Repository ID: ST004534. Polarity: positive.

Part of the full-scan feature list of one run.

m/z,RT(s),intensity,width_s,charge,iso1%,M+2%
396.456,13,2.5e4,9,-,-,-
386.240,13,2.4e4,9,-,-,-
371.218,13,2.0e4,9,-,-,-
370.127,13,1.9e4,9,-,-,-
363.274,13,1.8e4,9,-,-,-
370.387,14,8.6e4,9,-,-,-
390.254,14,8.4e4,9,-,-,-
379.380,14,7.9e4,9,1,38,-
355.245,14,7.7e4,9,-,-,-
394.366,14,6.5e4,9,3,60,-
378.930,14,5.1e4,9,-,-,-
387.198,14,5.0e4,9,-,-,-
373.234,14,5.0e4,9,-,-,-
354.770,14,4.4e4,9,-,-,-
398.943,14,3.7e4,9,-,-,-
361.272,14,3.6e4,9,-,-,-
374.279,14,2.7e4,6,-,-,-
389.265,14,2.5e4,9,-,-,-
397.938,14,2.5e4,9,-,-,-
385.220,14,2.2e4,9,-,-,-
378.335,14,2.0e4,9,-,-,-
358.844,14,1.8e4,9,-,-,-
362.187,14,1.8e4,4,-,-,-
388.962,14,1.6e4,9,-,-,-
360.839,15,1.1e5,9,-,-,-
386.275,15,1.1e5,9,-,-,-
357.275,15,1.0e5,9,-,-,-
376.931,15,8.8e4,9,-,-,-
359.961,15,8.2e4,9,-,-,-
399.271,15,8.0e4,9,-,-,-
398.668,15,7.8e4,9,-,-,-
353.209,15,7.3e4,9,-,-,-
380.697,15,6.4e4,9,-,-,-
361.235,15,6.0e4,9,-,-,-
357.314,15,4.5e4,9,-,-,-
396.671,15,4.4e4,9,-,-,-
375.346,15,4.2e4,9,-,-,-
368.353,15,3.9e4,9,-,-,-
389.192,15,3.5e4,9,-,-,-
366.925,15,3.4e4,9,-,-,-
354.940,15,3.3e4,9,-,-,-
380.786,15,3.1e4,9,-,-,-
365.120,15,3.0e4,8,-,-,-
372.889,15,2.8e4,9,-,-,-
386.326,15,2.6e4,9,-,-,-
378.978,15,2.4e4,9,-,-,-
379.209,15,2.4e4,9,-,-,-
370.087,15,2.1e4,9,-,-,-
394.765,15,1.9e4,9,-,-,-
353.943,15,1.9e4,9,-,-,-
352.885,15,1.9e4,4,-,-,-
351.326,15,1.7e4,7,-,-,-
352.984,15,1.0e5,9,-,-,-
393.309,15,9.3e4,6,-,-,-
383.367,15,9.0e4,9,-,-,-
373.271,15,8.8e4,9,-,-,-
399.191,15,6.7e4,9,-,-,-
372.330,15,6.4e4,9,-,-,-
375.323,15,6.1e4,9,-,-,-
395.315,15,5.8e4,9,-,-,-
364.281,15,4.9e4,9,-,-,-
368.948,15,4.8e4,9,-,-,-
379.247,15,4.7e4,9,-,-,-
362.280,15,4.5e4,9,-,-,-
365.231,15,4.2e4,9,-,-,-
353.342,15,4.1e4,9,-,-,-
361.163,15,3.8e4,9,-,-,-
370.204,15,3.3e4,9,-,-,-
395.331,15,2.9e4,9,-,-,-
376.793,15,2.9e4,9,-,-,-
399.212,15,2.8e4,9,-,-,-
372.163,15,2.7e4,9,-,-,-
363.214,15,2.7e4,9,-,-,-
356.388,15,2.4e4,9,-,-,-
384.949,15,2.3e4,9,-,-,-
384.308,16,1.2e5,9,-,-,-
391.355,16,1.2e5,9,-,-,-
380.350,16,1.1e5,9,-,-,-
385.177,16,9.4e4,9,1,22,-
397.231,16,8.3e4,9,-,-,-
353.230,16,6.7e4,9,-,-,-
354.373,16,5.5e4,9,-,-,-
387.181,16,4.9e4,9,-,-,-
367.321,16,4.4e4,9,-,-,-
362.935,16,4.1e4,9,-,-,-
357.067,16,3.1e4,9,-,-,-
359.000,16,2.8e4,9,-,-,-
390.415,16,2.5e4,9,-,-,-
355.211,16,2.5e4,9,-,-,-
383.169,16,2.0e4,9,-,-,-
383.846,16,1.8e4,9,-,-,-
395.801,16,1.7e4,6,-,-,-
378.218,17,1.2e5,9,-,-,-
378.296,17,9.0e4,9,-,-,-
387.326,17,8.7e4,9,-,-,-
364.181,17,7.2e4,9,-,-,-
368.718,17,6.4e4,9,2,39,-
398.275,17,5.9e4,9,-,-,-
369.123,17,5.7e4,9,-,-,-
395.368,17,5.4e4,9,-,-,-
398.375,17,3.9e4,9,-,-,-
391.193,17,3.7e4,9,-,-,-
383.078,17,3.5e4,9,-,-,-
380.320,17,3.4e4,9,-,-,-
370.830,17,3.4e4,9,-,-,-
378.274,17,3.3e4,9,-,-,-
381.373,17,3.2e4,9,-,-,-
365.174,17,3.1e4,9,-,-,-
379.192,17,2.9e4,9,-,-,-
398.751,17,2.8e4,9,-,-,-
397.347,17,2.1e4,8,-,-,-
358.278,17,2.1e4,9,-,-,-
384.236,17,1.9e4,8,-,-,-
370.431,17,1.9e4,4,-,-,-
359.148,17,1.9e4,7,-,-,-
361.182,17,1.1e5,9,-,-,-
389.047,17,9.6e4,9,-,-,-
357.299,17,5.9e4,9,-,-,-
395.387,17,5.3e4,9,-,-,-
356.264,17,4.9e4,9,-,-,-
396.381,17,4.8e4,9,-,-,-
355.339,17,4.6e4,9,-,-,-
377.176,17,4.2e4,9,-,-,-
377.340,17,4.1e4,9,-,-,-
366.961,17,4.0e4,9,-,-,-
392.373,17,3.9e4,9,-,-,-
398.387,17,3.0e4,9,-,-,-
356.915,17,2.8e4,9,-,-,-
388.279,17,2.6e4,9,-,-,-
386.311,17,2.2e4,9,-,-,-
398.312,17,2.1e4,9,-,-,-
382.441,17,1.8e4,8,-,-,-
392.795,17,1.8e4,9,-,-,-
398.242,18,1.2e5,9,1,35,-
360.150,18,1.1e5,9,-,-,-
353.322,18,9.5e4,9,-,-,-
386.689,18,7.2e4,9,-,-,-
380.279,18,6.9e4,9,-,-,-
352.232,18,6.2e4,9,-,-,-
351.160,18,5.0e4,9,-,-,-
384.420,18,4.2e4,9,-,-,-
361.962,18,4.1e4,9,-,-,-
391.043,18,3.9e4,9,-,-,-
365.303,18,3.9e4,9,-,-,-
384.807,18,3.8e4,9,-,-,-
377.230,18,3.5e4,9,-,-,-
369.062,18,3.4e4,9,-,-,-
375.214,18,3.3e4,9,-,-,-
384.913,18,3.2e4,9,-,-,-
351.991,18,3.2e4,9,-,-,-
365.341,18,2.9e4,9,-,-,-
359.019,18,2.7e4,9,3,94,-
399.288,18,2.4e4,9,-,-,-
384.384,18,2.2e4,9,-,-,-
352.283,18,2.1e4,9,-,-,-
352.948,18,2.1e4,8,-,-,-
374.223,18,2.1e4,9,-,-,-
384.295,18,1.9e4,9,-,-,-
353.050,18,1.9e4,7,-,-,-
365.017,18,1.8e4,9,-,-,-
390.338,18,1.7e4,9,-,-,-
396.295,18,1.7e4,4,-,-,-
353.244,19,8.1e4,9,-,-,-
399.158,19,8.0e4,9,-,-,-
371.292,19,7.9e4,9,-,-,-
366.160,19,7.6e4,9,-,-,-
352.358,19,7.4e4,9,-,-,-
396.419,19,6.7e4,9,-,-,-
389.340,19,6.4e4,9,-,-,-
368.834,19,6.0e4,9,-,-,-
356.768,19,4.9e4,9,-,-,-
356.155,19,4.9e4,9,-,-,-
356.071,19,4.9e4,9,-,-,-
382.202,19,4.9e4,9,-,-,-
356.314,19,4.7e4,9,-,-,-
354.138,19,4.6e4,9,-,-,-
387.275,19,4.4e4,9,-,-,-
387.056,19,3.2e4,9,-,-,-
396.259,19,3.2e4,9,-,-,-
398.400,19,3.1e4,9,-,-,-
374.279,19,2.9e4,4,-,-,-
365.861,19,2.8e4,9,-,-,-
355.299,19,2.6e4,9,-,-,-
375.275,19,2.5e4,9,-,-,-
373.184,19,2.4e4,9,-,-,-
396.756,19,2.2e4,9,-,-,-
356.246,19,2.1e4,5,-,-,-
354.409,19,2.0e4,9,-,-,-
358.766,19,1.9e4,9,-,-,-
362.223,20,1.2e5,9,-,-,-
361.379,20,9.5e4,9,1,20,-
371.256,20,9.2e4,9,-,-,-
356.293,20,8.7e4,9,-,-,-
387.250,20,7.0e4,9,-,-,-
395.216,20,6.7e4,9,-,-,-
389.358,20,6.2e4,9,-,-,-
362.265,20,6.0e4,9,-,-,-
351.288,20,5.9e4,9,-,-,-
354.240,20,5.9e4,9,-,-,-
350.950,20,5.1e4,9,-,-,-
